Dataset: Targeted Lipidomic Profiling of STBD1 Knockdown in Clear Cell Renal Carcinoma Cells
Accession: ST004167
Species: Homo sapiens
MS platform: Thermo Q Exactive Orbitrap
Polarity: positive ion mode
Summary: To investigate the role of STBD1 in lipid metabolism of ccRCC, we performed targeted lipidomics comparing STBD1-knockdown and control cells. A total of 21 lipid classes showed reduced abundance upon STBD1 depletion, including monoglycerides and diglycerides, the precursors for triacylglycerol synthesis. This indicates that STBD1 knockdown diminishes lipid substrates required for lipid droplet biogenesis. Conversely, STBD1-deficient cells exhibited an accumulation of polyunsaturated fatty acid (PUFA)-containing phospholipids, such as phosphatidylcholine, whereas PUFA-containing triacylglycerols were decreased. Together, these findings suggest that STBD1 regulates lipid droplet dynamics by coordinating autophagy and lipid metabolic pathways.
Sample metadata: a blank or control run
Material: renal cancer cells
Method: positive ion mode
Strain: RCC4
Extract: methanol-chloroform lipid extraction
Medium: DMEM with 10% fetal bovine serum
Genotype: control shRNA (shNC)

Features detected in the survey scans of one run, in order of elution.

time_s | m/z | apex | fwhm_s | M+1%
430 | 835.533 | 3.6e4 | 16 | 48
430 | 337.274 | 2.7e4 | 24 | -
431 | 874.557 | 1.6e5 | 9 | 43
431 | 438.504 | 1.1e5 | 8 | -
431 | 700.519 | 8.9e4 | 6 | -
431 | 657.651 | 7.8e4 | 8 | -
431 | 701.523 | 7.0e4 | 8 | -
431 | 805.559 | 4.2e4 | 22 | -
431 | 880.586 | 3.1e4 | 5 | -
431 | 879.498 | 2.9e4 | 14 | -
431 | 239.164 | 2.5e4 | 14 | -
433 | 902.576 | 3.0e5 | 8 | 62
433 | 907.531 | 2.9e5 | 9 | 58
433 | 885.549 | 2.3e5 | 9 | 52
433 | 929.513 | 2.0e5 | 9 | 39
433 | 283.227 | 7.0e4 | 34 | -
433 | 997.500 | 5.7e4 | 9 | 45
433 | 352.897 | 5.6e4 | 18 | -
433 | 576.508 | 5.1e4 | 16 | -
433 | 227.128 | 3.7e4 | 35 | -
433 | 245.138 | 3.7e4 | 16 | -
433 | 415.223 | 3.3e4 | 9 | -
433 | 233.153 | 2.8e4 | 13 | -
433 | 254.248 | 2.6e4 | 16 | -
433 | 292.227 | 2.3e4 | 61 | -
433 | 297.206 | 2.3e4 | 30 | -
433 | 201.112 | 2.3e4 | 27 | -
433 | 234.149 | 2.3e4 | 17 | -
433 | 346.881 | 2.2e4 | 73 | -
433 | 217.195 | 2.1e4 | 61 | -
433 | 482.856 | 2.0e4 | 40 | -
433 | 353.268 | 2.0e4 | 55 | -
433 | 355.248 | 1.9e4 | 40 | -
433 | 287.241 | 1.9e4 | 16 | -
433 | 221.190 | 1.8e4 | 19 | -
434 | 754.536 | 1.3e5 | 11 | 46
434 | 726.505 | 1.0e5 | 16 | 38
434 | 338.093 | 8.2e4 | 146 | -
434 | 283.190 | 6.3e4 | 14 | -
434 | 556.512 | 5.9e4 | 8 | -
434 | 267.232 | 4.1e4 | 14 | -
434 | 989.686 | 4.1e4 | 9 | 86
434 | 394.353 | 4.1e4 | 13 | -
434 | 483.409 | 4.0e4 | 14 | -
434 | 285.206 | 4.0e4 | 37 | -
434 | 695.443 | 3.5e4 | 6 | -
434 | 792.554 | 3.5e4 | 11 | -
434 | 420.885 | 3.3e4 | 75 | -
434 | 272.944 | 3.2e4 | 16 | -
434 | 281.175 | 3.1e4 | 13 | -
434 | 285.170 | 2.8e4 | 16 | -
434 | 253.180 | 2.8e4 | 18 | -
434 | 272.258 | 2.5e4 | 40 | -
434 | 343.248 | 2.5e4 | 13 | -
434 | 414.270 | 2.2e4 | 78 | -
434 | 341.268 | 2.2e4 | 60 | -
434 | 241.222 | 2.1e4 | 18 | -
434 | 243.159 | 2.1e4 | 14 | -
434 | 295.190 | 2.0e4 | 27 | -
434 | 225.185 | 2.0e4 | 32 | -
434 | 208.169 | 1.9e4 | 19 | -
434 | 291.194 | 1.8e4 | 76 | -
436 | 703.455 | 3.1e5 | 8 | 52
436 | 768.578 | 2.3e5 | 11 | 60
436 | 782.593 | 2.2e5 | 5 | 49
436 | 547.400 | 1.9e5 | 8 | 30
436 | 511.504 | 1.3e5 | 9 | -
436 | 796.564 | 1.2e5 | 6 | -
436 | 651.535 | 1.2e5 | 8 | 34
436 | 725.510 | 9.9e4 | 6 | -
436 | 740.546 | 9.2e4 | 9 | 54
436 | 782.550 | 8.6e4 | 5 | -
436 | 528.499 | 7.2e4 | 10 | -
436 | 738.565 | 5.6e4 | 8 | -
436 | 550.461 | 5.4e4 | 9 | -
436 | 283.263 | 4.2e4 | 9 | -
436 | 955.528 | 3.5e4 | 8 | -
436 | 325.274 | 2.7e4 | 19 | -
436 | 300.253 | 2.4e4 | 26 | -
436 | 351.270 | 2.3e4 | 18 | -
436 | 271.190 | 2.2e4 | 24 | -
436 | 371.243 | 2.2e4 | 34 | -
436 | 388.254 | 1.9e4 | 26 | -
437 | 681.473 | 2.9e5 | 8 | 46
437 | 694.523 | 2.6e5 | 6 | -
437 | 719.429 | 1.3e5 | 8 | 61
437 | 672.542 | 1.1e5 | 6 | -
437 | 425.198 | 5.5e4 | 143 | -
437 | 430.914 | 5.0e4 | 145 | -
437 | 306.852 | 2.9e4 | 27 | 49
437 | 794.492 | 2.7e4 | 14 | -
437 | 356.279 | 2.5e4 | 16 | -
439 | 677.560 | 2.5e5 | 10 | 43
439 | 762.508 | 3.4e4 | 8 | -
439 | 967.674 | 3.3e4 | 10 | 93
441 | 928.560 | 1.7e5 | 8 | 72
441 | 942.577 | 1.5e5 | 8 | 69
441 | 707.383 | 1.3e5 | 8 | 44
441 | 899.510 | 1.3e5 | 8 | 63
441 | 573.310 | 1.2e5 | 8 | 38
441 | 863.438 | 1.2e5 | 8 | 69
441 | 885.494 | 6.4e4 | 8 | 62
441 | 914.545 | 5.9e4 | 8 | 78
441 | 699.539 | 4.8e4 | 10 | 34
441 | 1159.686 | 4.7e4 | 5 | -
441 | 1143.712 | 3.9e4 | 7 | 96
441 | 1138.755 | 3.8e4 | 7 | -
441 | 841.457 | 3.4e4 | 8 | -
442 | 613.625 | 1.5e5 | 7 | 46
442 | 601.520 | 8.8e4 | 11 | 39
442 | 883.532 | 3.3e4 | 8 | 47
442 | 878.576 | 2.8e4 | 10 | 50
442 | 861.549 | 2.7e4 | 8 | -
442 | 905.514 | 2.4e4 | 8 | -
442 | 804.611 | 1.9e4 | 10 | -
444 | 538.520 | 5.0e4 | 13 | 45
446 | 672.615 | 1.9e4 | 8 | -
447 | 738.648 | 3.0e4 | 10 | 45
447 | 945.660 | 2.8e4 | 15 | 106
447 | 753.525 | 2.2e4 | 16 | -
449 | 731.542 | 2.0e5 | 21 | -
449 | 720.539 | 1.5e5 | 7 | 41
449 | 698.557 | 6.8e4 | 7 | 32
449 | 482.530 | 4.2e4 | 7 | -
449 | 856.586 | 3.7e4 | 24 | -
449 | 680.546 | 3.4e4 | 7 | -
450 | 689.560 | 4.0e5 | 10 | 42
450 | 625.520 | 1.7e5 | 8 | 51
450 | 496.509 | 1.2e5 | 8 | 32
450 | 711.542 | 8.6e4 | 8 | 46
450 | 907.532 | 6.4e4 | 7 | 54
450 | 885.549 | 5.5e4 | 8 | 46
450 | 902.577 | 5.1e4 | 8 | 48
450 | 850.252 | 4.2e4 | 7 | 75
450 | 809.685 | 3.9e4 | 8 | 45
450 | 929.515 | 3.2e4 | 10 | 69
450 | 368.389 | 3.0e4 | 7 | -
450 | 385.274 | 2.9e4 | 8 | -
450 | 473.265 | 2.2e4 | 18 | -
450 | 760.514 | 2.1e4 | 18 | -
450 | 836.544 | 1.9e4 | 10 | -
450 | 725.557 | 1.8e4 | 13 | -
452 | 852.560 | 3.3e5 | 8 | 47
452 | 830.578 | 2.6e5 | 8 | 41
452 | 874.542 | 2.2e5 | 8 | 41
452 | 847.605 | 1.8e5 | 8 | 50
452 | 942.529 | 7.4e4 | 7 | 41
452 | 569.542 | 6.1e4 | 7 | -
452 | 681.364 | 6.0e4 | 11 | 49
452 | 698.391 | 3.7e4 | 10 | 47
452 | 408.369 | 3.6e4 | 10 | 25
452 | 923.647 | 3.1e4 | 13 | 130
452 | 868.526 | 3.1e4 | 7 | -
452 | 782.487 | 3.1e4 | 10 | 40
452 | 768.468 | 2.9e4 | 11 | 56
452 | 1010.516 | 2.8e4 | 7 | -
452 | 936.512 | 2.3e4 | 7 | -
454 | 857.589 | 1.9e4 | 13 | -
455 | 628.588 | 1.0e5 | 10 | 41
455 | 650.570 | 3.2e4 | 8 | -
455 | 1213.756 | 1.9e4 | 6 | 101
457 | 692.523 | 1.8e5 | 13 | 44
457 | 1340.900 | 3.7e4 | 8 | 139
459 | 901.634 | 4.1e4 | 15 | 86
459 | 870.524 | 3.5e4 | 14 | -
459 | 738.507 | 2.9e4 | 6 | -
459 | 714.505 | 2.0e4 | 6 | -
460 | 802.536 | 1.4e5 | 21 | 48
460 | 909.547 | 8.2e4 | 8 | 53
460 | 525.499 | 8.0e4 | 5 | -
460 | 771.515 | 6.0e4 | 14 | 45
460 | 793.498 | 4.1e4 | 16 | -
460 | 871.528 | 3.9e4 | 11 | -
460 | 1211.817 | 3.5e4 | 8 | -
460 | 688.492 | 1.9e4 | 10 | -
462 | 627.535 | 1.9e5 | 8 | 48
462 | 904.591 | 7.9e4 | 9 | -
462 | 1215.768 | 7.7e4 | 9 | 90
462 | 931.529 | 6.5e4 | 13 | -
462 | 887.564 | 5.2e4 | 13 | -
462 | 749.534 | 4.7e4 | 11 | 53
462 | 314.277 | 4.6e4 | 21 | -
462 | 589.520 | 4.5e4 | 9 | -
462 | 882.601 | 3.1e4 | 21 | -
462 | 724.632 | 3.0e4 | 11 | -
462 | 209.117 | 2.1e4 | 10 | -
462 | 235.169 | 2.0e4 | 11 | -
463 | 712.514 | 4.1e5 | 8 | 63
463 | 547.399 | 2.5e5 | 8 | 34
463 | 295.227 | 1.1e5 | 32 | -
463 | 724.515 | 8.8e4 | 8 | -
463 | 413.326 | 7.0e4 | 6 | -
463 | 879.621 | 4.8e4 | 14 | 104
463 | 209.153 | 3.9e4 | 19 | -
463 | 293.211 | 3.9e4 | 24 | -
463 | 658.511 | 3.7e4 | 11 | -
463 | 269.247 | 3.6e4 | 32 | -
463 | 614.409 | 3.5e4 | 26 | -
463 | 304.300 | 3.3e4 | 19 | -
463 | 279.159 | 3.2e4 | 21 | -
